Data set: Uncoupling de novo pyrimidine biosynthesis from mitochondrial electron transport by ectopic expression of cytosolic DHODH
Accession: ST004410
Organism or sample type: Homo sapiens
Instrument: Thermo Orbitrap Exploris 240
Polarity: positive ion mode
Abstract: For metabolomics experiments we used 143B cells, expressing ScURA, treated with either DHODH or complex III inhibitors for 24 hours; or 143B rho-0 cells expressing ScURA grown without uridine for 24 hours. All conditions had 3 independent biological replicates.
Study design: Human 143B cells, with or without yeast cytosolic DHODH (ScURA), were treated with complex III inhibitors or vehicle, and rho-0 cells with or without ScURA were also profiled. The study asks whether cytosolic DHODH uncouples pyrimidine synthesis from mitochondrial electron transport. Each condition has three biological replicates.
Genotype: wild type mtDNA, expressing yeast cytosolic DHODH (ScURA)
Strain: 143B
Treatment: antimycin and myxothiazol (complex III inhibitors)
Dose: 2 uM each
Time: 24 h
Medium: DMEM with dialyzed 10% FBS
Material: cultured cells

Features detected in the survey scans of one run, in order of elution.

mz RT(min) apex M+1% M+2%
319.140 3.67 6.7e4 - -
319.055 3.68 1.7e5 - -
239.139 3.72 1.1e6 - -
187.108 3.72 3.6e5 - -
221.092 3.73 1.4e5 - -
258.991 3.73 1.3e5 - -
470.079 3.73 8.0e4 - -
228.098 3.76 1.6e5 - -
107.967 3.78 1.4e5 - -
190.107 3.79 8.1e5 - -
161.092 3.79 1.2e5 - -
203.081 3.79 7.7e4 - -
342.202 3.79 7.3e4 - -
212.090 3.81 7.1e4 - -
132.098 3.84 2.0e5 - -
212.098 3.84 1.8e5 - -
84.044 3.86 1.3e5 - -
88.076 3.89 1.1e6 5 -
187.108 3.90 5.7e5 - -
195.123 3.90 4.1e5 - -
454.081 3.90 8.3e4 - -
476.063 3.93 9.1e4 - -
131.053 3.95 1.0e5 - -
214.101 3.95 8.9e4 - -
217.118 3.96 2.7e5 11 -
190.107 3.98 8.7e5 - -
132.099 3.98 5.4e5 - -
112.051 3.98 1.4e5 - -
129.102 3.98 1.3e5 - -
263.061 4.00 1.1e5 - -
212.102 4.00 7.2e4 - -
303.056 4.01 5.3e5 - -
536.126 4.01 1.1e5 - -
132.122 4.03 1.2e5 - -
132.091 4.03 1.2e5 - -
200.237 4.04 1.4e5 - -
226.925 4.04 7.8e4 - -
452.167 4.04 7.0e4 - -
174.014 4.06 8.5e5 - -
226.927 4.06 9.7e4 - -
